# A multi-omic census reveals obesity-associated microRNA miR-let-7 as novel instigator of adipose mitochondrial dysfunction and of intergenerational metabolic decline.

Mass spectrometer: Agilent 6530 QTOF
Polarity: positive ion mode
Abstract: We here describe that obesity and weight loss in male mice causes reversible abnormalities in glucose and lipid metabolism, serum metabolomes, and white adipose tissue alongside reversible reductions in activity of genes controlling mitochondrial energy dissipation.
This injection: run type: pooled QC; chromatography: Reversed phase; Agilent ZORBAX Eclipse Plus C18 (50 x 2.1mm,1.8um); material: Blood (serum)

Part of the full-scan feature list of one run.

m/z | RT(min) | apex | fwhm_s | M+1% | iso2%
219.948 | 1.52 | 1.0e3 | 2 | - | -
190.080 | 1.52 | 9.1e2 | 4 | - | -
111.532 | 1.52 | 7.2e2 | 5 | - | -
184.058 | 1.53 | 4.1e3 | 3 | - | -
162.074 | 1.53 | 3.5e3 | 2 | - | -
192.069 | 1.53 | 1.8e3 | 3 | - | -
159.025 | 1.53 | 1.5e3 | 6 | - | -
262.978 | 1.53 | 9.4e2 | 3 | - | -
185.041 | 1.53 | 8.6e2 | 6 | - | -
215.140 | 1.53 | 9.4e2 | 2 | - | -
104.064 | 1.53 | 8.1e2 | 6 | - | -
157.011 | 1.53 | 7.6e2 | 7 | - | -
148.006 | 1.53 | 7.6e2 | 4 | - | -
162.076 | 1.54 | 3.5e3 | 3 | - | -
169.043 | 1.54 | 1.6e3 | 8 | - | -
213.123 | 1.54 | 1.3e3 | 5 | - | -
241.153 | 1.55 | 2.7e3 | 4 | - | -
205.027 | 1.55 | 2.2e3 | 3 | - | -
315.131 | 1.55 | 1.3e3 | 2 | - | -
164.093 | 1.55 | 7.1e2 | 7 | - | -
99.045 | 1.55 | 6.9e2 | 8 | - | -
161.002 | 1.55 | 6.8e2 | 9 | - | -
103.039 | 1.55 | 1.2e3 | 8 | - | -
174.955 | 1.55 | 9.2e2 | 7 | - | -
85.029 | 1.55 | 8.6e2 | 8 | - | -
109.076 | 1.55 | 8.5e2 | 1 | - | -
287.981 | 1.55 | 7.1e2 | 6 | - | -
265.024 | 1.55 | 7.1e2 | 4 | - | -
172.958 | 1.56 | 2.8e3 | 2 | - | -
174.033 | 1.56 | 2.2e3 | 7 | - | -
137.047 | 1.56 | 1.2e3 | 6 | - | -
130.525 | 1.56 | 8.0e2 | 8 | - | -
202.029 | 1.57 | 1.7e3 | 9 | - | -
131.930 | 1.57 | 1.7e3 | 9 | - | -
206.043 | 1.57 | 1.4e3 | 4 | - | -
122.965 | 1.57 | 8.5e2 | 6 | - | -
150.977 | 1.57 | 7.9e2 | 2 | - | -
130.528 | 1.57 | 7.7e2 | 4 | - | -
280.995 | 1.57 | 7.7e2 | 3 | - | -
388.110 | 1.58 | 3.9e3 | 3 | 35 | -
775.213 | 1.58 | 1.8e3 | 3 | 41 | -
158.962 | 1.58 | 1.6e3 | 6 | - | -
206.048 | 1.58 | 1.3e3 | 3 | - | -
134.082 | 1.58 | 9.8e2 | 4 | - | -
389.104 | 1.58 | 9.5e2 | 3 | - | -
102.052 | 1.58 | 9.0e2 | 5 | - | -
107.090 | 1.58 | 7.8e2 | 7 | - | -
163.060 | 1.59 | 7.1e2 | 2 | - | -
155.047 | 1.59 | 1.0e3 | 6 | - | -
160.125 | 1.59 | 9.8e2 | 2 | - | -
185.040 | 1.59 | 8.7e2 | 7 | - | -
287.045 | 1.59 | 7.6e2 | 2 | - | -
97.029 | 1.59 | 7.2e2 | 4 | - | -
130.967 | 1.59 | 6.9e2 | 3 | - | -
331.168 | 1.60 | 2.9e3 | 3 | - | -
243.085 | 1.60 | 1.9e3 | 3 | - | -
224.126 | 1.60 | 1.4e3 | 8 | - | -
661.326 | 1.60 | 1.3e3 | 3 | 41 | -
359.070 | 1.60 | 1.2e3 | 3 | - | -
186.077 | 1.60 | 1.1e3 | 3 | - | -
289.040 | 1.60 | 1.1e3 | 4 | - | -
387.012 | 1.60 | 9.8e2 | 2 | - | -
533.110 | 1.60 | 9.5e2 | 2 | - | -
402.121 | 1.60 | 8.8e2 | 3 | - | -
334.973 | 1.60 | 1.5e3 | 3 | 25 | -
162.530 | 1.60 | 1.5e3 | 3 | - | -
325.017 | 1.60 | 1.5e3 | 3 | - | -
329.036 | 1.60 | 1.4e3 | 2 | - | -
449.082 | 1.60 | 9.3e2 | 3 | - | -
188.036 | 1.60 | 7.5e2 | 3 | - | -
210.986 | 1.60 | 7.1e2 | 5 | - | -
127.038 | 1.61 | 1.5e3 | 8 | - | -
61.008 | 1.61 | 1.3e3 | 7 | - | -
180.097 | 1.61 | 1.3e3 | 4 | - | -
198.103 | 1.61 | 1.3e3 | 3 | - | -
123.056 | 1.61 | 1.1e3 | 5 | - | -
306.153 | 1.61 | 8.6e2 | 2 | - | -
190.071 | 1.61 | 4.1e3 | 3 | 14 | -
212.052 | 1.61 | 3.6e3 | 3 | - | -
345.005 | 1.61 | 1.2e3 | 3 | - | -
115.041 | 1.61 | 1.2e3 | 3 | - | -
140.983 | 1.61 | 7.3e2 | 3 | - | -
105.055 | 1.62 | 2.1e3 | 3 | - | -
202.067 | 1.62 | 1.3e3 | 1 | - | -
134.078 | 1.62 | 7.2e2 | 2 | - | -
139.964 | 1.62 | 7.2e2 | 8 | - | -
172.059 | 1.63 | 8.1e2 | 2 | - | -
219.035 | 1.63 | 6.8e2 | 2 | - | -
314.131 | 1.63 | 1.9e3 | 3 | 25 | -
238.094 | 1.63 | 1.8e3 | 4 | - | -
326.121 | 1.63 | 1.2e3 | 4 | - | -
366.119 | 1.63 | 8.0e2 | 4 | - | -
326.126 | 1.64 | 8.0e2 | 3 | - | -
241.155 | 1.65 | 3.3e3 | 12 | - | -
304.137 | 1.65 | 2.1e3 | 3 | - | -
383.098 | 1.65 | 1.3e3 | 3 | - | -
273.152 | 1.65 | 9.6e2 | 2 | - | -
378.137 | 1.65 | 9.3e2 | 3 | - | -
151.035 | 1.65 | 8.9e2 | 5 | - | -
178.125 | 1.65 | 8.9e2 | 4 | - | -
